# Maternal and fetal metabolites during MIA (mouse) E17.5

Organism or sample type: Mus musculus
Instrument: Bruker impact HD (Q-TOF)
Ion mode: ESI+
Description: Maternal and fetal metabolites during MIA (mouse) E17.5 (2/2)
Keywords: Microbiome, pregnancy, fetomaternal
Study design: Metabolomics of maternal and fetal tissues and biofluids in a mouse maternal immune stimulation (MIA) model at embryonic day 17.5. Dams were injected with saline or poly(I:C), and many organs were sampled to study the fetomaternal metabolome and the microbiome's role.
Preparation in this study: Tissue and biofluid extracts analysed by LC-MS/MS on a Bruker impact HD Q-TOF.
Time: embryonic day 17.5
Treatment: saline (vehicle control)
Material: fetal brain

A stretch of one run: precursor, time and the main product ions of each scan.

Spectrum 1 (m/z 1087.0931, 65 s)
above 50% of base peak: m/z 922.010
15-50%: m/z 166.088 923.009
4-15%: m/z 677.970

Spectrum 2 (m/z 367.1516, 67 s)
above 50% of base peak: m/z 367.155
15-50%: m/z 113.034 156.082 167.070 172.076 182.062 184.075 202.083 205.099 230.087 247.110 258.108 349.138
4-15%: m/z 144.082

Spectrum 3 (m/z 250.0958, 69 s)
above 50% of base peak: m/z 136.063 250.100
15-50%: m/z 137.070 208.891
4-15%: m/z 120.048 149.021 154.944 164.989 177.013 198.966 201.982 205.011 233.087 238.038

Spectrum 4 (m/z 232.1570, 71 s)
above 50% of base peak: m/z 232.158
15-50%: m/z 85.028
4-15%: m/z 113.959 116.001 143.959 144.952 154.965 155.073 162.971 173.084 180.977 188.032 190.965 219.079

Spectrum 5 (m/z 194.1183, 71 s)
above 50% of base peak: m/z 194.122
4-15%: m/z 84.960 134.055 135.047 135.086 137.091 167.025 170.017 174.986 192.114

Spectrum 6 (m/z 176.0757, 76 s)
above 50% of base peak: m/z 176.073
15-50%: m/z 159.047
4-15%: m/z 87.024 114.094 120.017 130.948 135.977 139.023 153.019 158.020 159.069 165.012 166.049 166.983

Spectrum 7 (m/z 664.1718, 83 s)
above 50% of base peak: m/z 566.186 664.172
15-50%: m/z 188.077 293.099 437.158 438.151 567.195
4-15%: m/z 142.087 163.071 177.036 205.095 261.129 351.065 548.190

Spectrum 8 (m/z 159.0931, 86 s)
above 50% of base peak: m/z 159.095
15-50%: m/z 132.083
4-15%: m/z 113.962 115.058 130.069 142.064
below 4%: m/z 76.037 108.958 127.019 128.952 141.955 147.003 147.031 153.961

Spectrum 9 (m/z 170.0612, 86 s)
above 50% of base peak: m/z 170.062
4-15%: m/z 88.954 100.992 115.054 125.057 126.091 128.989 142.065 142.978 146.028 160.032
below 4%: m/z 124.087 148.025 151.074

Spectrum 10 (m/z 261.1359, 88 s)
above 50% of base peak: m/z 261.135
4-15%: m/z 86.095 132.104
below 4%: m/z 102.057 117.024 132.070 136.076 171.112 177.112 189.012 189.975 197.090 197.943 248.169

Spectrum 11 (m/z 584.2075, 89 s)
above 50% of base peak: m/z 584.209
15-50%: m/z 147.060 177.038 325.101 454.153 455.157 566.191
4-15%: m/z 149.073 209.007 231.048 326.094 327.098 362.092 379.116

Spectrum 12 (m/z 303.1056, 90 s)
above 50% of base peak: m/z 136.062 303.105
15-50%: m/z 117.085 126.026 131.042 148.045 189.029 199.177 201.009 293.154
4-15%: m/z 84.082 137.060 147.034 301.121

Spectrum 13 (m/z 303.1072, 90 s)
above 50% of base peak: m/z 303.107
15-50%: m/z 148.042 205.121 301.128
4-15%: m/z 113.073 136.065 173.068 227.034 230.095 233.032 273.799 278.997 292.177 301.213

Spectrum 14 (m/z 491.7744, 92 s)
above 50% of base peak: m/z 491.773
15-50%: m/z 103.057 129.069 129.103 178.016 205.125 227.118 261.109 298.143 308.092 333.185 472.248 488.917 490.245

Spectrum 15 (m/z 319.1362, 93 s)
above 50% of base peak: m/z 319.136
4-15%: m/z 104.056 130.057 138.022 158.099 165.072 179.053 188.065 207.975 233.066 269.097 272.123 305.357 307.191

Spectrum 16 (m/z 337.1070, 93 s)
above 50% of base peak: m/z 337.107
15-50%: m/z 171.119 308.787 335.165
4-15%: m/z 110.073 127.070 145.068 156.049 156.081 166.093 192.104 262.058 283.092 308.087

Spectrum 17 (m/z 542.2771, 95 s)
above 50% of base peak: m/z 542.276
4-15%: m/z 86.098 127.085 141.107 199.113 227.105 289.003 429.725 443.967 498.477 513.767 539.540 539.949 540.759

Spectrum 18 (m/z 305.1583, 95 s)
above 50% of base peak: m/z 305.158
4-15%: m/z 131.083 142.982 174.055 179.050 181.098 205.948 256.080 257.079 258.083 270.981 272.184 277.059 282.952

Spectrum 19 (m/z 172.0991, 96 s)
above 50% of base peak: m/z 126.094 149.013 156.102 172.100
15-50%: m/z 101.042 101.079 125.986 127.971 143.997 148.016 150.014 150.948 155.066 167.948

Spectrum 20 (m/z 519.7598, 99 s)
above 50% of base peak: m/z 86.096 148.061 157.135 185.129 314.176 427.701 437.229 482.269 517.282
15-50%: m/z 129.076 241.083 428.208 483.254 516.910

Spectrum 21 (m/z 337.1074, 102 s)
above 50% of base peak: m/z 337.105
4-15%: m/z 84.082 85.048 104.046 120.085 140.068 143.118 156.050 209.130 212.928 268.894 278.156 295.979 320.184

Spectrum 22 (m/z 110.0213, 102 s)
above 50% of base peak: m/z 87.005 99.014
15-50%: m/z 96.010 98.018
4-15%: m/z 100.931

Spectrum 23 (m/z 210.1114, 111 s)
above 50% of base peak: m/z 210.111
4-15%: m/z 101.063 136.079 145.105 169.086 172.160 175.151 193.130

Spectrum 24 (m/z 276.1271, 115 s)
above 50% of base peak: m/z 276.129
4-15%: m/z 97.065 126.930 154.126 179.958 184.137 189.048 201.047 212.108 223.073 232.112 235.125 236.063 253.064

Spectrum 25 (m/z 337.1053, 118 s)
above 50% of base peak: m/z 337.102
4-15%: m/z 111.117 140.150 159.095 236.066 247.032 250.112 261.039 297.093 316.076 317.015 319.113 333.048 335.117

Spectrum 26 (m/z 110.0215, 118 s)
above 50% of base peak: m/z 87.005 96.006
15-50%: m/z 90.947 99.009

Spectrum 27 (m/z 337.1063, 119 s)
above 50% of base peak: m/z 337.109
4-15%: m/z 84.044 120.087 148.064 152.040 158.097 201.024 211.070 221.035 239.238 246.121 249.111 317.164 321.130

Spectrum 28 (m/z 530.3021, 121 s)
above 50% of base peak: m/z 120.082 143.120 171.113 285.020 285.160 384.224 530.300
15-50%: m/z 86.095 169.100 256.133 338.691 385.233 457.997 528.697

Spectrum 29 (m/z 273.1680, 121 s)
above 50% of base peak: m/z 273.171
4-15%: m/z 122.096 137.047 140.108 198.011 202.027 230.105 230.870 234.040 252.021 258.046 271.035 271.127 271.160

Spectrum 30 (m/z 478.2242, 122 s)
above 50% of base peak: m/z 153.129 349.179 478.223
15-50%: m/z 130.054 162.023 169.123 231.043 331.154 403.187
4-15%: m/z 177.039 185.102 306.076 331.173 460.212
